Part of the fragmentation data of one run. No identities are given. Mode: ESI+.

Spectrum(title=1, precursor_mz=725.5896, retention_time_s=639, mz_array=np.array([87.044,229.140,258.165,283.264,284.266,285.204,389.248,588.540,662.603,685.439,686.429,687.454,706.154,706.487,707.471,716.501,722.517,722.653,723.162,723.499,723.569,723.835,725.590]), intensity_array=np.array([161,70,64,117,143,67,81,73,64,389,161,111,132,263,79,62,114,65,290,346,179,218,9999]))

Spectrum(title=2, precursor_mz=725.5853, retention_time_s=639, mz_array=np.array([81.032,87.043,101.071,200.120,203.127,283.263,351.232,685.432,686.429,687.444,706.143,706.467,706.813,710.465,721.642,722.508,722.556,722.627,723.160,723.255,723.496,723.591,723.846,723.989,725.587]), intensity_array=np.array([73,141,54,138,78,99,55,416,231,88,184,55,75,61,95,145,124,80,352,59,436,187,177,64,9999]))

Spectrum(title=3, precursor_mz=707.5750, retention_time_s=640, mz_array=np.array([87.041,99.078,101.094,117.093,157.123,175.131,215.142,233.175,244.167,267.171,273.185,305.873,325.221,345.234,365.135,366.137,380.748,389.248,447.282,496.327,554.375,563.375,679.455,704.153,704.493,704.827,705.179,705.447,705.543,705.592,705.661,705.799,706.015,707.576]), intensity_array=np.array([930,1184,814,1406,941,740,814,824,1131,1406,1173,761,920,898,7473,1965,803,1068,867,751,898,835,1046,740,2305,1279,1099,3003,1184,740,751,3941,1141,9999]))

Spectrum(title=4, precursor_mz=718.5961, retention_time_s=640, mz_array=np.array([87.045,117.090,145.083,175.131,229.142,244.163,283.262,284.265,295.146,318.203,352.243,403.249,505.340,553.365,662.466,714.834,715.476,715.550,715.819,715.950,715.998,716.147,716.492,716.544,716.588,717.053,718.590]), intensity_array=np.array([2342,830,843,483,669,904,9999,1326,434,595,471,2268,619,496,446,619,2268,1710,1016,471,533,1784,942,1672,1227,496,8451]))

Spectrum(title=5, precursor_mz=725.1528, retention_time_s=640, mz_array=np.array([87.045,117.090,175.132,203.127,283.267,284.265,287.187,588.526,685.435,686.434,687.442,706.145,706.486,707.148,721.499,721.575,721.634,722.636,723.162,723.507,723.567,723.648,725.149]), intensity_array=np.array([997,347,546,411,645,605,367,332,2594,1904,347,506,615,461,337,461,1398,640,1711,1830,808,406,9999]))

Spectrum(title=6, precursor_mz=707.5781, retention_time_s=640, mz_array=np.array([81.030,157.123,186.121,247.832,248.170,286.853,305.871,313.202,322.201,325.220,365.137,366.137,389.251,438.278,447.294,466.310,467.311,505.336,525.849,563.369,621.420,622.418,679.462,704.484,704.831,705.166,705.470,705.809,707.579]), intensity_array=np.array([736,489,833,647,537,564,619,695,489,598,4416,902,654,688,702,743,612,1170,633,647,482,475,977,1376,874,1871,2882,1864,9999]))

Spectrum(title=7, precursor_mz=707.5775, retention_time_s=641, mz_array=np.array([81.028,87.043,99.079,117.089,175.133,186.123,267.177,273.694,302.212,305.870,306.206,325.215,365.136,366.141,389.252,438.285,447.291,525.349,621.413,661.447,698.835,704.470,704.503,704.627,704.840,704.988,705.185,705.478,705.593,705.799,707.581]), intensity_array=np.array([298,438,316,1010,780,519,681,352,311,465,465,672,4258,1119,370,510,402,379,334,293,505,577,690,411,1020,334,717,1687,465,1953,9999]))

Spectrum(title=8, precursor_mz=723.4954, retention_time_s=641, mz_array=np.array([81.031,87.043,117.089,145.084,200.120,229.139,283.262,284.265,345.225,467.302,685.433,686.440,719.588,720.526,720.633,721.467,721.507,721.636,723.499]), intensity_array=np.array([867,3940,1070,766,676,1002,9999,2230,732,687,4572,1418,991,721,4133,923,912,2455,3366]))

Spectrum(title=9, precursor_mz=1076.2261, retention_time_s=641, mz_array=np.array([87.043,88.047,101.098,117.087,175.137,203.135,337.109,341.192,343.203,596.364,617.319,706.136,758.015,771.524,833.335,854.837,863.555,939.627,951.640,988.688,1024.687,1048.239,1048.751,1052.729,1053.226,1053.693,1069.249,1071.785,1072.967,1073.142,1073.242,1073.749,1074.241,1074.532,1074.661,1076.229]), intensity_array=np.array([2086,224,283,224,308,249,416,216,308,233,283,199,291,233,266,191,199,274,233,283,191,407,366,765,424,382,274,199,241,283,1421,1363,1929,316,241,9999]))

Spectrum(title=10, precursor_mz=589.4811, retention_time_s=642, mz_array=np.array([135.006,142.064,142.938,146.090,151.080,157.119,175.132,249.149,250.149,261.072,273.254,309.325,337.119,376.254,380.055,425.020,427.268,452.961,522.977,544.326,545.289,551.212,551.427,568.992,580.497,582.066,586.437,586.552,586.854,586.922,587.419,587.550,587.810,589.482]), intensity_array=np.array([380,349,334,319,365,425,334,3010,866,289,289,365,471,395,319,365,334,304,395,365,365,289,334,365,425,425,365,319,289,380,410,9999,486,2021]))

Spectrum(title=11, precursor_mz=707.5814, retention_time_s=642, mz_array=np.array([99.081,117.090,186.123,215.144,267.178,273.189,286.867,305.871,325.218,344.899,345.240,365.137,366.136,383.266,409.265,438.296,467.313,641.942,699.167,704.497,704.605,704.836,704.971,705.163,705.461,705.568,705.752,705.807,705.999,706.058,707.580]), intensity_array=np.array([362,605,821,436,422,263,263,753,432,257,263,3266,598,267,480,277,240,253,236,841,294,635,628,622,1260,382,372,1104,311,429,9999]))

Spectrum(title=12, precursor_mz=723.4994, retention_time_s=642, mz_array=np.array([87.044,117.090,283.263,284.266,661.436,685.434,686.435,705.455,706.156,719.612,720.638,721.509,721.587,721.638,723.499]), intensity_array=np.array([2600,538,9999,2123,646,1600,1023,485,592,485,2829,1985,638,1915,2922]))

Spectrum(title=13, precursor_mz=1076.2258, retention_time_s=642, mz_array=np.array([81.031,87.045,145.093,261.167,271.163,319.198,337.203,341.188,401.261,409.907,417.248,473.303,538.351,573.362,575.384,649.400,737.507,741.995,939.649,995.190,997.635,1025.211,1030.228,1030.743,1033.194,1052.682,1052.730,1053.231,1053.733,1055.713,1073.252,1073.580,1073.657,1073.747,1074.252,1076.227]), intensity_array=np.array([288,749,256,301,224,167,205,192,211,173,186,179,179,275,173,224,173,218,192,179,205,179,211,205,192,282,211,365,429,198,1929,231,314,1889,1019,9999]))

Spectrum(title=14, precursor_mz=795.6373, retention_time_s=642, mz_array=np.array([175.131,186.125,215.143,229.065,234.188,242.300,267.852,309.281,310.285,325.227,337.227,351.218,395.176,400.259,485.281,486.300,513.368,513.396,665.542,706.830,747.504,769.883,791.521,791.555,791.604,791.676,792.028,792.543,792.650,792.892,793.199,793.496,795.630]), intensity_array=np.array([306,165,188,184,188,184,207,188,415,188,170,198,165,174,594,198,165,207,222,198,372,179,179,222,273,278,198,349,396,179,174,2658,9999]))

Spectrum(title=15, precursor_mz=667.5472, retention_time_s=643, mz_array=np.array([101.074,135.118,233.075,249.108,267.117,298.841,309.282,311.294,339.302,352.086,365.138,414.263,547.342,552.268,646.454,651.471,652.355,663.521,663.551,664.563,665.441,665.509,665.561,667.547]), intensity_array=np.array([648,496,1074,1887,812,441,950,992,427,468,840,510,510,510,427,633,565,496,661,1157,1185,1005,510,9999]))

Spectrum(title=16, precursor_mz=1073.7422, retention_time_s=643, mz_array=np.array([87.045,117.092,145.084,157.122,203.129,215.147,233.176,261.142,319.207,342.197,417.246,533.336,591.377,779.569,822.238,828.562,846.579,853.206,858.104,864.622,866.167,901.868,907.785,921.656,989.660,1013.088,1052.578,1052.722,1053.185,1053.236,1070.463,1070.775,1071.262,1071.756,1073.758]), intensity_array=np.array([4829,1840,1495,2012,4425,1724,2012,1666,1724,1840,2299,2299,1666,1495,2585,1609,1782,2069,1495,1724,1437,1495,1552,1495,2643,1840,1495,8332,2585,4829,1954,3160,3850,2643,9999]))

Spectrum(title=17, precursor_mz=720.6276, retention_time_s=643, mz_array=np.array([81.029,87.045,117.091,200.117,229.142,257.161,258.166,283.264,284.265,285.275,315.208,337.108,378.269,429.286,438.279,553.866,654.420,709.474,717.547,718.586,720.633]), intensity_array=np.array([551,2231,764,1084,1289,551,515,9999,1582,498,551,676,471,684,453,471,569,596,586,2632,6035]))

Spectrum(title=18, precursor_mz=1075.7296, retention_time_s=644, mz_array=np.array([87.044,99.082,117.094,173.005,203.127,204.130,261.172,283.158,341.210,358.185,401.214,409.796,429.306,621.404,707.456,795.547,900.294,939.567,973.674,991.211,1027.802,1029.702,1030.231,1034.997,1052.727,1053.222,1053.771,1056.712,1067.984,1071.795,1072.186,1072.276,1073.255,1073.742,1075.728]), intensity_array=np.array([2221,569,439,243,793,252,271,280,373,299,299,373,457,271,289,429,289,280,280,243,299,364,299,299,551,980,420,289,299,663,299,336,3371,1709,9999]))

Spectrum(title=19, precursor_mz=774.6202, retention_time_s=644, mz_array=np.array([87.042,101.070,167.134,179.030,217.111,233.173,254.955,258.162,271.108,337.238,386.089,392.157,397.378,459.270,460.286,468.065,492.697,608.455,629.462,706.631,706.991,707.640,708.630,725.494,726.140,728.614,770.182,770.461,770.518,770.625,771.628,772.018,772.522,772.559,772.633,774.615]), intensity_array=np.array([265,389,300,300,309,318,256,256,256,256,265,256,247,503,300,256,371,336,468,4372,265,2287,715,318,345,663,345,265,530,9999,6835,433,398,583,1193,839]))

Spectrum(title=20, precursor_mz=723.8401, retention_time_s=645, mz_array=np.array([87.042,229.140,233.171,258.161,283.263,284.264,316.207,496.327,685.441,686.439,718.177,720.503,720.556,720.635,721.506,721.589,721.635,723.843]), intensity_array=np.array([1727,1230,813,762,9999,1525,813,854,2937,1088,975,843,1230,3820,1341,843,2966,2134]))

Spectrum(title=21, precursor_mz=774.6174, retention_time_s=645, mz_array=np.array([101.069,215.057,217.126,253.258,283.253,285.248,331.885,367.210,385.269,416.299,447.067,487.311,495.314,592.409,607.471,608.488,626.401,629.455,664.778,706.634,707.567,707.633,708.634,725.507,770.443,770.511,770.617,771.003,771.195,771.283,771.514,771.622,772.013,772.392,772.616,774.623]), intensity_array=np.array([435,225,239,254,261,218,218,283,218,239,254,254,319,203,471,210,210,594,232,5175,239,1581,406,203,507,435,9999,261,363,225,457,5219,239,210,1189,319]))

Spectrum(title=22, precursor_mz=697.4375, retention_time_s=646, mz_array=np.array([87.043,161.135,214.079,233.078,277.110,282.263,309.281,337.107,338.118,350.907,396.488,397.381,413.264,417.236,417.267,437.772,439.331,447.294,538.400,553.326,565.370,629.452,630.376,630.449,631.443,681.204,693.560,693.605,694.564,694.612,694.973,695.455,695.509,695.578,697.438]), intensity_array=np.array([922,671,713,6039,629,818,881,922,776,691,755,1279,839,1237,1321,629,671,1153,713,734,755,9999,713,2285,1132,755,691,1153,2431,1237,796,1174,1153,796,5786]))

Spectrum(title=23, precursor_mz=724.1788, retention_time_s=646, mz_array=np.array([87.044,117.091,186.122,203.128,276.839,283.263,337.182,437.302,438.286,685.434,686.436,720.514,720.638,721.481,721.633,722.496,722.651]), intensity_array=np.array([3862,2041,949,1509,962,9999,988,1079,1274,4121,2185,897,3471,1730,3679,1131,1937]))

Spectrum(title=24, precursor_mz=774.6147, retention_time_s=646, mz_array=np.array([151.151,299.879,309.289,365.198,375.253,393.277,411.268,431.273,435.279,436.999,475.302,489.315,607.485,608.476,650.119,706.156,706.263,706.633,707.528,707.635,707.762,708.647,726.172,728.645,730.620,735.576,770.539,770.618,771.472,771.521,771.618,772.559,772.619,772.939,773.015,774.618]), intensity_array=np.array([238,238,231,301,245,238,238,301,245,245,280,336,392,308,238,301,280,6000,322,1800,266,490,280,315,399,245,757,9999,245,273,4724,399,1618,308,238,596]))

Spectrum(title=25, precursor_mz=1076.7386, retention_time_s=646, mz_array=np.array([81.031,87.044,248.926,258.165,304.696,319.214,486.823,765.504,788.932,846.074,853.589,909.552,1024.216,1029.709,1047.240,1052.726,1052.922,1053.219,1053.281,1053.686,1053.741,1054.181,1054.244,1055.714,1073.105,1073.243,1073.436,1073.749,1073.862,1074.253,1074.653,1074.772,1075.142,1075.226,1076.732]), intensity_array=np.array([531,1368,282,394,258,266,282,306,225,306,241,274,217,282,531,604,241,789,515,330,338,266,258,403,290,1570,290,2552,258,1771,290,926,234,491,9999]))

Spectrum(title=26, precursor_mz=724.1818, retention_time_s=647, mz_array=np.array([81.031,87.045,117.090,247.832,276.846,283.264,284.267,302.200,438.289,612.414,685.440,686.436,720.629,721.502,721.632,722.497,722.657,724.190]), intensity_array=np.array([3044,2724,1842,1222,1260,9999,2856,1203,2444,1203,5561,2668,3720,2820,5976,1636,1241,3720]))

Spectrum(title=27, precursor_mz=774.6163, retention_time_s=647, mz_array=np.array([85.103,135.118,257.151,283.266,295.854,317.112,337.106,367.213,409.274,431.269,467.984,488.302,493.985,508.399,562.091,562.337,568.360,607.469,608.494,706.496,706.632,707.633,708.632,723.399,724.796,726.539,729.615,755.498,769.245,770.623,771.012,771.551,771.621,772.008,772.526,772.631]), intensity_array=np.array([366,355,443,521,388,366,355,510,410,477,399,510,344,410,521,377,355,798,432,377,7074,4311,809,355,377,432,355,355,388,9999,410,665,4746,388,643,975]))

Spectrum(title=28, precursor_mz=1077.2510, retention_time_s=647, mz_array=np.array([81.032,87.044,99.080,261.169,272.164,286.866,399.239,429.280,563.388,881.617,890.293,965.461,991.778,996.379,1020.315,1023.169,1025.750,1038.324,1047.729,1048.250,1052.743,1053.222,1054.209,1073.117,1073.243,1073.318,1073.740,1074.194,1074.256,1074.778,1075.231,1075.300,1075.387,1075.606,1075.731,1077.250]), intensity_array=np.array([289,1144,260,327,308,298,481,394,471,337,269,356,269,346,269,308,317,327,385,298,366,914,279,510,856,269,2318,490,2231,1250,317,644,413,644,9999,9153]))

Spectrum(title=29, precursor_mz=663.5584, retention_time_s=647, mz_array=np.array([87.044,99.080,117.091,186.128,200.119,206.144,233.166,311.296,328.078,357.224,365.143,498.946,516.356,545.353,596.862,601.371,610.191,629.460,660.497,660.730,661.463,661.503,661.559,661.790,661.962,663.557]), intensity_array=np.array([149,134,193,312,164,248,159,134,134,149,228,144,134,159,183,164,144,248,297,193,585,485,406,530,203,9999]))

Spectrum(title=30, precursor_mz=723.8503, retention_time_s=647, mz_array=np.array([87.046,117.090,157.105,186.128,244.171,283.262,313.197,325.220,469.342,505.350,563.373,583.899,621.416,685.444,686.441,709.494,720.633,721.533,721.647,721.843,723.844]), intensity_array=np.array([3225,1584,1258,1117,1244,9999,1456,1286,976,1089,1387,933,1443,5063,1896,1131,3310,1767,1853,948,3564]))

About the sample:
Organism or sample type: Homo sapiens
MS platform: maXis
Run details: material: feces
Data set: Danone fermentation study
